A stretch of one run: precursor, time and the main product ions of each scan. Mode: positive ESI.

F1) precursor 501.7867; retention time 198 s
86.0982 | 46 / 136.0747 | 53 / 155.0831 | 33 / 185.1660 | 79 / 213.1591 | 41 / 217.1345 | 25 / 218.1486 | 8 / 229.1550 | 100 / 245.1283 | 41 / 261.1325 | 11 / 270.1519 | 11 / 271.1870 | 10 / 286.1776 | 35 / 302.1496 | 14 / 309.1614 | 9 / 319.1404 | 8 / 365.6601 | 9 / 367.2335 | 12 / 376.2277 | 8 / 383.2271 | 33 / 384.2348 | 15 / 446.8561 | 9

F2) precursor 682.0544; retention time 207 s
101.0754 | 12 / 104.0521 | 12 / 173.1299 | 12 / 203.1092 | 14 / 211.1434 | 15 / 226.1167 | 28 / 230.1109 | 15 / 263.1342 | 36 / 264.1423 | 13 / 324.1748 | 16 / 340.1624 | 23 / 360.1933 | 100 / 362.2020 | 18 / 453.2406 | 23 / 456.2785 | 13 / 459.2666 | 13 / 496.3129 | 15 / 521.7903 | 12 / 537.3085 | 23 / 606.2283 | 12 / 624.3600 | 13 / 653.3578 | 30

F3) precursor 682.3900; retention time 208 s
84.0458 | 37 / 84.0838 | 11 / 86.0968 | 28 / 101.0720 | 27 / 129.0994 | 13 / 146.0990 | 11 / 173.1244 | 14 / 174.1368 | 11 / 226.1181 | 23 / 263.1398 | 36 / 296.1943 | 26 / 352.1967 | 15 / 360.1905 | 100 / 361.1943 | 17 / 425.2505 | 22 / 453.2455 | 28 / 496.3139 | 10 / 592.3580 | 10 / 594.3066 | 15 / 599.3466 | 12 / 635.3739 | 12 / 653.3586 | 17

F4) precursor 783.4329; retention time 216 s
86.0952 | 29 / 104.0524 | 19 / 120.0821 | 27 / 157.0954 | 23 / 169.1348 | 21 / 183.1139 | 23 / 215.1405 | 16 / 227.1008 | 29 / 245.1174 | 26 / 268.1248 | 21 / 285.1278 | 16 / 296.2021 | 18 / 309.1695 | 19 / 343.1606 | 16 / 344.1830 | 100 / 486.2908 | 17 / 495.2533 | 18 / 505.7689 | 20 / 583.3328 | 22 / 584.3196 | 25 / 638.3425 | 18 / 659.8402 | 16

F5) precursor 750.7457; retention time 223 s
86.0621 | 14 / 171.0806 | 15 / 200.1449 | 23 / 229.1224 | 14 / 230.1148 | 19 / 245.1127 | 100 / 311.1766 | 13 / 313.1260 | 16 / 325.1509 | 17 / 342.1985 | 18 / 358.2104 | 14 / 435.1788 | 16 / 468.2042 | 15 / 484.9375 | 16 / 501.2001 | 15 / 541.3132 | 14 / 583.3153 | 20 / 629.3544 | 13 / 673.3491 | 16 / 681.4062 | 14 / 699.0137 | 16 / 747.9485 | 15

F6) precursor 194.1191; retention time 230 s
84.9608 | 18 / 107.0505 | 33 / 112.0215 | 9 / 124.0517 | 8 / 135.0456 | 100 / 141.9736 | 10 / 149.0842 | 5 / 161.9892 | 8 / 163.0775 | 10 / 182.0109 | 6 / 188.9719 | 8

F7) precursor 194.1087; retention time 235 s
105.0532 | 10 / 105.0721 | 11 / 106.0350 | 12 / 106.8629 | 7 / 107.0318 | 9 / 107.0496 | 63 / 135.0441 | 100 / 140.9442 | 5 / 151.0374 | 15 / 152.9547 | 10 / 157.0208 | 9 / 158.9958 | 12 / 170.9103 | 12 / 182.0049 | 8 / 185.9901 | 17

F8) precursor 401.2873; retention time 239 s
115.9610 | 10 / 140.0657 | 4 / 150.0185 | 7 / 193.1196 | 6 / 216.9205 | 4 / 234.9024 | 5 / 242.9879 | 7 / 247.9342 | 5 / 251.9905 | 5 / 263.1240 | 4 / 263.8789 | 5 / 280.8516 | 5 / 291.1754 | 5 / 295.9841 | 6 / 319.0986 | 5 / 331.9575 | 6 / 335.1628 | 5 / 345.0583 | 6 / 346.0813 | 5 / 351.2365 | 6 / 355.9569 | 5 / 401.2860 | 100

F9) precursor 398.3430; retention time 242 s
98.0969 | 9 / 116.0144 | 15 / 133.9739 | 8 / 139.0025 | 8 / 140.0672 | 10 / 151.9763 | 6 / 215.0453 | 8 / 220.1237 | 6 / 220.8876 | 6 / 251.8916 | 6 / 253.1298 | 7 / 256.9217 | 8 / 262.8193 | 10 / 265.1254 | 8 / 270.0590 | 7 / 272.9566 | 8 / 278.8362 | 9 / 295.1560 | 6 / 316.9901 | 10 / 371.9746 | 7 / 393.9608 | 7 / 398.3445 | 100

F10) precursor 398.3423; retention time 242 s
84.0798 | 11 / 121.0570 | 9 / 132.0775 | 7 / 132.9254 | 7 / 133.9701 | 24 / 164.0813 | 11 / 195.1389 | 12 / 206.9572 | 7 / 225.9179 | 8 / 225.9361 | 7 / 254.1225 | 8 / 260.8768 | 7 / 261.1044 | 8 / 263.1243 | 7 / 280.9345 | 10 / 290.0854 | 7 / 295.9662 | 9 / 301.1727 | 10 / 309.9456 | 7 / 349.2319 | 8 / 355.1786 | 6 / 398.3416 | 100

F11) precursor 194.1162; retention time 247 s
79.0553 | 9 / 95.0875 | 9 / 98.0572 | 16 / 107.0491 | 46 / 108.0531 | 8 / 120.0817 | 12 / 131.9861 | 5 / 132.1255 | 12 / 135.0447 | 100 / 135.1330 | 5 / 136.0470 | 15 / 168.0351 | 9 / 176.0829 | 7 / 184.8826 | 7

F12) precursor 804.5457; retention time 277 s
87.1024 | 11 / 143.0825 | 10 / 168.9710 | 10 / 188.0644 | 10 / 195.0751 | 13 / 218.9178 | 18 / 243.1381 | 11 / 326.1331 | 11 / 331.9160 | 12 / 334.1576 | 10 / 444.8693 | 10 / 449.9405 | 12 / 451.2609 | 15 / 456.2319 | 11 / 464.9337 | 12 / 552.3614 | 12 / 593.3484 | 17 / 654.3321 | 11 / 688.3687 | 13 / 717.3475 | 10 / 790.4020 | 12 / 804.5388 | 100

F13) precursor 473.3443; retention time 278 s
80.9486 | 8 / 82.9412 | 8 / 84.9587 | 7 / 111.0545 | 7 / 116.0001 | 9 / 121.1023 | 9 / 134.9273 | 7 / 147.1140 | 9 / 156.0115 | 11 / 251.0820 | 11 / 265.0670 | 9 / 265.8852 | 11 / 270.8599 | 8 / 312.3730 | 11 / 315.9054 | 9 / 316.9005 | 9 / 379.9741 | 11 / 390.0403 | 11 / 429.8792 | 12 / 465.2483 | 7 / 470.9048 | 8 / 473.3417 | 100

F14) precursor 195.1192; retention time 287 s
98.0620 | 5 / 107.0491 | 33 / 117.0361 | 4 / 135.0439 | 100 / 136.0470 | 9 / 137.8605 | 7 / 138.9641 | 5 / 150.1136 | 4 / 152.0612 | 4

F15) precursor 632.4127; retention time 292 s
355.2639 | 100 / 356.2673 | 26 / 373.2746 | 21 / 374.2770 | 7 / 431.2777 | 12 / 447.2419 | 13 / 465.2539 | 23 / 466.2552 | 6 / 483.2615 | 5

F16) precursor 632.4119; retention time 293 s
355.2629 | 100 / 356.2675 | 19 / 373.2729 | 20 / 431.2776 | 17 / 447.2432 | 15 / 465.2554 | 21 / 466.2579 | 7 / 483.2652 | 5

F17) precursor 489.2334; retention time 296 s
80.9483 | 72 / 119.0875 | 15 / 122.0834 | 13 / 213.1720 | 20 / 311.2480 | 15 / 355.2674 | 39 / 360.9664 | 15 / 411.2147 | 13 / 429.2287 | 45 / 431.2748 | 74 / 432.2833 | 26 / 433.2429 | 39 / 435.2437 | 14 / 447.2361 | 78 / 448.2384 | 19 / 449.2779 | 30 / 452.2515 | 14 / 453.2626 | 69 / 454.2591 | 38 / 456.7538 | 30 / 465.2493 | 100 / 483.2783 | 15

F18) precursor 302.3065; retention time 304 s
88.0741 | 64 / 106.0861 | 100 / 110.9775 | 55 / 164.9224 | 32 / 165.9794 | 55 / 173.0384 | 41 / 188.9218 | 59 / 192.9625 | 31 / 207.0610 | 77 / 208.9098 | 44 / 220.8867 | 40 / 229.0266 | 51 / 240.2649 | 32 / 244.9218 | 35 / 269.0384 | 47 / 284.2893 | 64 / 285.9900 | 32

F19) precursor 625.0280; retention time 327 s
477.9915 | 6 / 540.0067 | 13 / 622.0286 | 100 / 623.0326 | 19

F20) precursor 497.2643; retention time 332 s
83.0613 | 20 / 124.9917 | 6 / 128.9534 | 6 / 130.9592 | 4 / 140.0627 | 5 / 152.0563 | 7 / 168.9371 | 6 / 200.1401 | 7 / 210.1533 | 5 / 245.1485 | 6 / 250.9144 | 4 / 260.0670 | 5 / 269.0837 | 8 / 371.8430 | 9 / 423.4103 | 5 / 435.2516 | 5 / 437.1936 | 100 / 438.1986 | 21 / 472.1848 | 8

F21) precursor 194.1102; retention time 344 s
105.0432 | 5 / 107.0503 | 61 / 135.0424 | 100 / 167.9948 | 10

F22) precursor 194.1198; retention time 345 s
94.0792 | 6 / 95.0498 | 9 / 107.0503 | 38 / 108.0509 | 9 / 135.0440 | 100 / 136.0502 | 7 / 144.9486 | 8 / 146.9450 | 5 / 149.0589 | 9 / 150.1115 | 6 / 186.9316 | 5 / 188.9806 | 6 / 192.0666 | 7 / 194.1168 | 12

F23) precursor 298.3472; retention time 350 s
82.9465 | 3 / 85.1048 | 6 / 102.1308 | 8 / 103.1280 | 7 / 135.0153 | 4 / 143.1216 | 5 / 152.0165 | 3 / 161.0060 | 4 / 172.0879 | 5 / 185.0550 | 5 / 186.2225 | 63 / 187.1471 | 5 / 187.2256 | 10 / 217.8762 | 3 / 254.9439 | 3 / 268.1084 | 3 / 271.8689 | 3 / 298.3442 | 100

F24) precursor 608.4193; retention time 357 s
195.1391 | 7 / 357.2789 | 100 / 358.2832 | 24 / 359.2831 | 6 / 394.2647 | 5 / 412.2744 | 5 / 431.2459 | 12 / 432.2517 | 4 / 449.2576 | 24 / 450.2583 | 4 / 467.2628 | 8 / 468.2658 | 4

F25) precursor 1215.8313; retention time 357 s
431.2590 | 7 / 437.2632 | 9 / 823.5390 | 100 / 824.5427 | 52 / 825.5456 | 14 / 829.5553 | 24 / 830.5618 | 5

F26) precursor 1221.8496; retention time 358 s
437.2647 | 64 / 438.2679 | 18 / 823.5468 | 4 / 824.5453 | 14 / 825.5504 | 12 / 827.5479 | 5 / 829.5569 | 100 / 830.5605 | 58 / 831.5667 | 13 / 832.5644 | 4

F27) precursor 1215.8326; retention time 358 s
431.2547 | 6 / 437.2648 | 17 / 823.5399 | 100 / 824.5439 | 44 / 825.5427 | 16 / 829.5568 | 42 / 830.5618 | 10

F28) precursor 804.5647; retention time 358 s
415.2817 | 100 / 416.2854 | 20 / 433.2921 | 17

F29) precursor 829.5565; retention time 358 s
184.0724 | 6 / 415.2840 | 9 / 437.1947 | 22 / 437.2638 | 100 / 438.1919 | 11 / 438.2661 | 30 / 455.2709 | 4 / 829.5524 | 6

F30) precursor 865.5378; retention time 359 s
80.9497 | 14 / 82.9459 | 5 / 415.2893 | 7 / 435.2420 | 5 / 437.2652 | 52 / 473.2415 | 100 / 474.2408 | 41 / 475.2375 | 43 / 475.2966 | 5 / 476.2458 | 8 / 492.2509 | 4 / 752.6716 | 6 / 817.1753 | 6 / 825.5405 | 5

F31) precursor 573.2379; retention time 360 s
123.1163 | 10 / 155.0899 | 10 / 160.1264 | 11 / 178.0500 | 12 / 181.1167 | 10 / 182.8677 | 10 / 184.8978 | 7 / 243.1304 | 7 / 415.2773 | 17 / 437.2659 | 100 / 437.3218 | 9 / 438.2690 | 34 / 444.8131 | 11 / 449.2566 | 11 / 463.3423 | 8 / 494.1956 | 7 / 505.2441 | 19 / 529.1998 | 12 / 531.1771 | 14 / 534.2371 | 8 / 535.1710 | 11 / 573.2303 | 10

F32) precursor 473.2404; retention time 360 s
80.9490 | 63 / 81.0715 | 10 / 82.9451 | 64 / 83.0574 | 7 / 84.9591 | 14 / 199.0181 | 16 / 307.1117 | 8 / 367.6931 | 11 / 413.2331 | 37 / 414.2365 | 14 / 415.2844 | 27 / 416.2881 | 7 / 431.2443 | 42 / 433.2946 | 23 / 436.2558 | 10 / 437.2661 | 100 / 438.2598 | 15 / 439.2520 | 10 / 440.2268 | 8 / 449.2602 | 53 / 467.2740 | 23 / 473.2386 | 8

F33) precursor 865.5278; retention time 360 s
80.9488 | 13 / 82.9447 | 17 / 199.0683 | 5 / 226.9498 | 4 / 230.1199 | 10 / 247.1285 | 6 / 317.1252 | 5 / 437.2667 | 36 / 438.2803 | 11 / 453.1942 | 5 / 473.2408 | 100 / 474.2476 | 44 / 475.2357 | 40 / 475.2861 | 5 / 476.2426 | 20 / 491.2518 | 5 / 531.1617 | 5 / 539.2050 | 5 / 564.2202 | 5 / 585.3005 | 5 / 633.1132 | 5 / 634.8749 | 8

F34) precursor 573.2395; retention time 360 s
164.9749 | 9 / 182.0853 | 11 / 183.1498 | 12 / 217.0774 | 12 / 308.0841 | 8 / 324.1635 | 16 / 336.9340 | 9 / 404.0464 | 9 / 416.2810 | 14 / 437.2629 | 100 / 438.2651 | 35 / 439.2660 | 24 / 440.2697 | 9 / 449.2556 | 16 / 480.1541 | 13 / 485.1541 | 14 / 505.2536 | 14 / 506.2572 | 14 / 511.2381 | 13 / 527.1780 | 9 / 529.3829 | 11 / 533.0269 | 8

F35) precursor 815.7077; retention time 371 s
86.0972 | 12 / 90.9764 | 7 / 125.0005 | 5 / 141.0833 | 5 / 164.9174 | 8 / 184.0724 | 100 / 185.0752 | 10 / 197.0776 | 6 / 200.9505 | 10 / 227.0718 | 5 / 277.2135 | 7 / 290.9522 | 6 / 337.9289 | 8 / 392.8490 | 5 / 414.8744 | 6 / 449.9194 | 5 / 507.8571 | 7 / 533.8572 | 5 / 539.0607 | 5 / 588.7847 | 5 / 614.4094 | 5 / 748.7985 | 5

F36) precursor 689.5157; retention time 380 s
127.0161 | 6 / 128.9528 | 5 / 158.9630 | 11 / 200.9555 | 9 / 201.9548 | 5 / 216.9303 | 11 / 216.9661 | 6 / 238.9196 | 5 / 260.8633 | 5 / 264.9345 | 9 / 284.9500 | 7 / 297.1472 | 6 / 298.9025 | 6 / 349.3252 | 5 / 355.1499 | 5 / 366.9792 | 5 / 395.2649 | 10 / 432.1105 | 5 / 470.2964 | 5 / 622.0266 | 8 / 687.3319 | 6 / 689.5207 | 100

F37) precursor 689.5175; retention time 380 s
96.9239 | 8 / 128.9524 | 7 / 156.9607 | 7 / 158.9615 | 13 / 175.0390 | 8 / 178.0834 | 7 / 207.1642 | 7 / 226.9551 | 6 / 235.1181 | 6 / 323.2192 | 7 / 324.8809 | 5 / 359.2257 | 7 / 365.1237 | 7 / 399.1243 | 8 / 420.8821 | 6 / 473.9064 | 7 / 502.9297 | 6 / 557.7968 | 9 / 560.9727 | 8 / 619.2558 | 5 / 637.3700 | 7 / 689.5146 | 100

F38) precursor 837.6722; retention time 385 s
86.1013 | 23 / 162.0538 | 12 / 184.0753 | 100 / 219.0865 | 15 / 226.9547 | 41 / 232.9144 | 12 / 299.0073 | 11 / 337.2907 | 15 / 360.3253 | 11 / 362.8894 | 11 / 362.9359 | 15 / 387.2533 | 11 / 431.1175 | 11 / 498.9079 | 13 / 585.2650 | 11 / 588.2047 | 13 / 654.6035 | 28 / 654.6511 | 15 / 655.6070 | 26 / 656.6126 | 17 / 778.6162 | 39 / 779.6016 | 15

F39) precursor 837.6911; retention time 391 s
86.0974 | 17 / 135.0012 | 12 / 184.0752 | 100 / 226.9502 | 46 / 228.9499 | 11 / 282.2493 | 10 / 286.9849 | 12 / 356.8382 | 12 / 362.9263 | 41 / 392.6951 | 12 / 395.1411 | 11 / 430.9095 | 17 / 432.8315 | 11 / 437.2643 | 12 / 441.9518 | 10 / 454.8752 | 11 / 486.7722 | 12 / 654.6270 | 48 / 655.6107 | 14 / 778.6121 | 58 / 779.6097 | 42 / 780.5959 | 14

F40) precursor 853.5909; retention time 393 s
133.9839 | 13 / 164.9060 | 10 / 185.0762 | 10 / 307.9965 | 10 / 345.2307 | 9 / 350.8172 | 9 / 374.9271 | 13 / 378.9161 | 19 / 403.0532 | 12 / 404.9237 | 9 / 442.7607 | 9 / 474.1028 | 9 / 502.1059 | 11 / 582.8366 | 9 / 627.1642 | 8 / 670.6135 | 33 / 671.6181 | 24 / 707.5189 | 10 / 794.6022 | 42 / 795.6041 | 20 / 796.6005 | 15 / 853.5863 | 100

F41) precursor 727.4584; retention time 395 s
106.9650 | 6 / 121.9882 | 7 / 140.0672 | 6 / 264.9347 | 7 / 317.2104 | 6 / 320.8469 | 8 / 320.8809 | 6 / 322.8575 | 7 / 345.2376 | 5 / 348.2939 | 5 / 348.8089 | 6 / 391.2415 | 7 / 465.9315 | 7 / 475.7337 | 6 / 477.1983 | 6 / 498.8225 | 6 / 590.5367 | 5 / 637.0828 | 6 / 663.0076 | 6 / 665.0414 | 7 / 678.7333 | 6 / 727.4576 | 100

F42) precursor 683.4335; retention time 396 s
165.0507 | 6 / 200.9513 | 5 / 226.8774 | 12 / 238.9643 | 7 / 240.8666 | 5 / 242.9369 | 5 / 256.1353 | 6 / 316.1750 | 7 / 341.0258 | 6 / 356.0788 | 6 / 363.8481 | 6 / 383.1032 | 5 / 428.8396 | 5 / 494.3644 | 5 / 499.0068 | 8 / 516.2811 | 8 / 530.7973 | 5 / 622.1656 | 6 / 631.3061 | 7 / 680.4517 | 6 / 681.4376 | 8 / 683.4320 | 100

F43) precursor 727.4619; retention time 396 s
158.9610 | 10 / 184.8866 | 17 / 191.0664 | 9 / 198.9583 | 9 / 199.0926 | 8 / 200.9435 | 8 / 226.9498 | 14 / 252.8741 | 20 / 264.9228 | 11 / 288.9290 | 11 / 320.8676 | 13 / 321.8693 | 12 / 324.2117 | 9 / 336.9255 | 8 / 391.3214 | 9 / 432.8868 | 8 / 445.2307 | 13 / 652.0780 | 8 / 665.3251 | 8 / 666.5013 | 8 / 724.4924 | 18 / 727.4573 | 100

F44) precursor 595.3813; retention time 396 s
99.1144 | 7 / 106.9638 | 10 / 158.9643 | 6 / 184.8879 | 11 / 200.9436 | 9 / 228.9262 | 6 / 252.8539 | 7 / 252.8802 | 8 / 253.8726 | 12 / 264.1991 | 6 / 284.9113 | 6 / 295.2014 | 7 / 302.9050 | 6 / 311.2976 | 7 / 312.3188 | 7 / 320.8616 | 17 / 321.1499 | 6 / 324.7949 | 8 / 509.2670 | 8 / 551.0224 | 6 / 592.4431 | 8 / 595.3831 | 100

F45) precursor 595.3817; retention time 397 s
158.9638 | 5 / 160.9591 | 4 / 184.8925 | 9 / 185.8869 | 6 / 186.9131 | 7 / 199.0968 | 5 / 200.9508 | 5 / 226.9458 | 6 / 252.8757 | 22 / 253.8719 | 6 / 256.9721 | 4 / 259.7520 | 4 / 284.8197 | 8 / 313.1724 | 4 / 330.8628 | 5 / 409.1201 | 6 / 422.4339 | 4 / 431.2726 | 5 / 448.9281 | 5 / 472.2910 | 5 / 494.9967 | 4 / 595.3785 | 100

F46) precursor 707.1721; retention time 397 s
83.0604 | 5 / 128.9558 | 6 / 174.9634 | 4 / 184.8884 | 11 / 200.9545 | 5 / 202.8993 | 8 / 210.8888 | 5 / 226.9534 | 19 / 234.9225 | 7 / 264.9303 | 5 / 326.9170 | 5 / 378.9196 | 5 / 482.1987 | 4 / 498.8221 | 4 / 505.2514 | 5 / 505.9186 | 4 / 509.6928 | 5 / 529.2869 | 4 / 531.8890 | 6 / 662.4693 | 5 / 688.6425 | 6 / 707.1738 | 100

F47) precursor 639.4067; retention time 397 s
158.0271 | 10 / 158.9614 | 9 / 200.9556 | 29 / 216.0982 | 11 / 216.9182 | 10 / 227.9512 | 9 / 235.1269 | 9 / 262.8306 | 12 / 262.8704 | 12 / 264.9252 | 10 / 295.8623 | 11 / 321.3270 | 9 / 336.9519 | 9 / 417.2402 | 12 / 422.9639 | 9 / 433.0225 | 11 / 441.5172 | 9 / 569.4820 | 13 / 573.0189 | 13 / 607.8893 | 9 / 620.8929 | 14 / 639.4035 | 100

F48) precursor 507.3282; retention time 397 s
80.9495 | 13 / 121.0300 | 6 / 171.0595 | 3 / 184.8864 | 29 / 188.0580 | 4 / 215.0924 | 5 / 232.0596 | 7 / 243.1180 | 5 / 260.1701 | 5 / 268.2717 | 6 / 277.1396 | 5 / 291.1553 | 5 / 347.7944 | 9 / 361.2674 | 5 / 425.8249 | 5 / 438.1837 | 5 / 440.2509 | 5 / 444.3771 | 4 / 470.2492 | 4 / 507.3250 | 100

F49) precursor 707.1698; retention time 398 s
89.0608 | 5 / 158.9639 | 15 / 174.9504 | 5 / 184.0683 | 9 / 200.9558 | 9 / 226.9476 | 12 / 252.8783 | 6 / 260.8213 | 5 / 307.8844 | 6 / 336.9331 | 6 / 363.9387 | 6 / 405.1818 | 5 / 426.8492 | 5 / 431.0737 | 5 / 436.8491 | 6 / 438.2671 | 7 / 438.8657 | 5 / 446.7058 | 6 / 457.7851 | 6 / 470.0396 | 6 / 504.9055 | 6 / 707.1655 | 100

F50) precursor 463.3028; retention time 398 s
81.0684 | 7 / 90.9766 | 7 / 127.0408 | 6 / 152.0943 | 12 / 175.0351 | 9 / 189.2286 | 10 / 193.0809 | 7 / 219.0916 | 8 / 226.9506 | 7 / 230.2504 | 9 / 259.1290 | 7 / 284.8452 | 7 / 299.0565 | 8 / 347.0408 | 9 / 347.8095 | 7 / 375.2762 | 5 / 378.2130 | 9 / 410.1871 | 6 / 461.3286 | 5 / 463.3047 | 100

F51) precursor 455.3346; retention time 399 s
153.0601 | 8 / 156.9586 | 6 / 174.1443 | 6 / 182.9610 | 6 / 184.8852 | 13 / 230.2495 | 7 / 250.8921 | 5 / 282.2776 | 7 / 317.1565 | 6 / 319.0532 | 7 / 321.8750 | 6 / 339.2335 | 5 / 350.1341 | 5 / 377.1298 | 7 / 413.1483 | 5 / 429.2902 | 8 / 435.2477 | 6 / 437.2066 | 6 / 441.3249 | 6 / 452.3552 | 5 / 453.2978 | 6 / 455.3363 | 100

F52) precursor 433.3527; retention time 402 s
90.9769 | 100 / 91.9798 | 7 / 145.1211 | 14 / 151.1148 | 10 / 158.9638 | 73 / 164.9371 | 10 / 176.9764 | 10 / 184.8899 | 29 / 216.1210 | 7 / 226.9520 | 14 / 232.0460 | 7 / 244.8445 | 5 / 252.8833 | 9 / 268.2141 | 6 / 301.2191 | 10 / 413.2800 | 8 / 430.3263 | 8 / 431.2830 | 7 / 433.3549 | 11

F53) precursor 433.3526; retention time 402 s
90.9772 | 100 / 97.0598 | 5 / 158.9655 | 74 / 160.9733 | 7 / 161.1332 | 12 / 174.9762 | 10 / 184.8883 | 54 / 185.8914 | 7 / 226.8810 | 9 / 226.9466 | 9 / 252.8713 | 16 / 262.1349 | 8 / 262.9879 | 8 / 263.2021 | 6 / 295.0960 | 6 / 300.2619 | 5 / 307.2021 | 11 / 321.8633 | 8 / 331.1885 | 8

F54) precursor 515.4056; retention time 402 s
83.0612 | 100 / 84.0638 | 12 / 102.0926 | 7 / 128.9560 | 7 / 174.9525 | 11 / 184.0757 | 7 / 184.8899 | 9 / 217.9479 | 5 / 220.9908 | 9 / 224.8847 | 10 / 269.2295 | 6 / 271.1966 | 8 / 276.9759 | 7 / 283.2607 | 12 / 374.9988 | 7 / 380.8151 | 5 / 400.0987 | 5 / 444.3378 | 8 / 446.9853 | 7 / 455.3476 | 10 / 456.3221 | 8 / 513.4167 | 16

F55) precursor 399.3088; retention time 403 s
128.9477 | 5 / 139.0532 | 9 / 184.0780 | 18 / 196.8626 | 6 / 197.0781 | 10 / 213.0589 | 7 / 233.2199 | 9 / 266.1841 | 4 / 271.0949 | 5 / 311.3064 | 9 / 358.3094 | 7 / 399.3080 | 100

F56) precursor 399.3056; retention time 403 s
184.0731 | 10 / 185.1011 | 5 / 264.2734 | 8 / 313.1267 | 5 / 397.2154 | 8 / 397.2976 | 4 / 399.3077 | 100

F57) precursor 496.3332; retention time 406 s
90.9775 | 55 / 151.1487 | 9 / 158.9648 | 75 / 184.8884 | 6 / 226.8743 | 17 / 226.9503 | 100 / 244.8410 | 11 / 310.8349 | 4 / 310.8910 | 8 / 313.0038 | 8 / 336.9828 | 7 / 343.1280 | 6 / 382.8121 | 7 / 412.2336 | 9 / 434.3852 | 8 / 437.2709 | 16 / 453.2265 | 7 / 493.2157 | 4 / 493.2949 | 15 / 496.3295 | 33

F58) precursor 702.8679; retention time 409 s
128.9531 | 8 / 132.9881 | 10 / 158.9664 | 48 / 159.9658 | 7 / 187.1447 | 6 / 200.9532 | 8 / 226.9520 | 100 / 227.9544 | 11 / 292.8645 | 6 / 294.8653 | 14 / 294.9303 | 16 / 308.2912 | 7 / 310.9398 | 9 / 362.9233 | 20 / 395.2091 | 7 / 473.2551 | 7 / 499.3633 | 6 / 537.1843 | 5 / 567.0579 | 6 / 569.9897 | 6 / 655.2414 | 6 / 688.3361 | 6

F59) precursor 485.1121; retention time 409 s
80.9478 | 5 / 127.0410 | 5 / 128.9554 | 6 / 129.1254 | 7 / 151.1137 | 5 / 171.0064 | 5 / 175.1091 | 6 / 184.8892 | 15 / 186.8872 | 5 / 200.9618 | 6 / 224.0640 | 5 / 226.0405 | 7 / 227.0420 | 13 / 228.0353 | 5 / 239.0257 | 7 / 283.0404 | 5 / 283.2594 | 10 / 310.1499 | 5 / 331.9601 | 6 / 437.2659 | 18 / 483.2673 | 5 / 485.1074 | 100

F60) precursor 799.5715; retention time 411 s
104.1070 | 6 / 184.0726 | 100 / 185.0777 | 6 / 200.9532 | 9 / 226.9514 | 12 / 355.2661 | 37 / 356.2665 | 24 / 388.8564 | 5 / 392.7941 | 5 / 404.9118 | 5 / 414.7534 | 4 / 456.8407 | 6 / 459.1387 | 4 / 461.2651 | 5 / 603.1989 | 4

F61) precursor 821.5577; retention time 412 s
164.0143 | 6 / 174.9534 | 8 / 184.0720 | 100 / 185.0750 | 29 / 200.9516 | 6 / 218.9847 | 6 / 226.9513 | 6 / 284.8260 | 6 / 305.2533 | 6 / 320.3491 | 7 / 323.0232 | 7 / 404.9293 | 6 / 431.2810 | 6 / 451.0009 | 7 / 488.8779 | 6 / 530.8607 | 6 / 640.6196 | 7 / 673.5301 | 6 / 764.5630 | 7 / 764.6121 | 7 / 801.5113 | 7 / 821.5524 | 63

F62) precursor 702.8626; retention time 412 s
90.9760 | 5 / 158.9641 | 32 / 180.1706 | 5 / 184.0663 | 7 / 200.9536 | 14 / 226.9507 | 100 / 240.9071 | 6 / 258.9074 | 5 / 270.1777 | 5 / 294.8658 | 14 / 294.9386 | 6 / 299.0686 | 7 / 362.9201 | 18 / 390.2269 | 7 / 431.2228 | 5 / 436.8833 | 5 / 535.1845 | 6 / 563.2228 | 5 / 660.7019 | 5 / 663.1790 | 5 / 699.4781 | 5 / 700.4356 | 5

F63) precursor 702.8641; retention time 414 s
90.9780 | 7 / 158.9661 | 18 / 216.9300 | 4 / 218.9299 | 4 / 226.9513 | 100 / 227.9534 | 5 / 292.8666 | 4 / 294.9421 | 5 / 349.2054 | 4 / 362.9246 | 14 / 368.8810 | 4 / 699.3607 | 4

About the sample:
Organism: Parabacteroides johnsonii
Mass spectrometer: maXis
Study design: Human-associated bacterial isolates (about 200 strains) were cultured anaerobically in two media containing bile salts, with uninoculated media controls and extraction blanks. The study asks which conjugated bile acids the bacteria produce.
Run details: medium: reinforced clostridial medium with bile salts; strain: Parabacteroides johnsonii CL02T12C29; time: 72 h anaerobic incubation; extract: methanol; material: bacterial culture; method: polar C18 reverse phase, positive ESI, maXis Q-ToF
Project: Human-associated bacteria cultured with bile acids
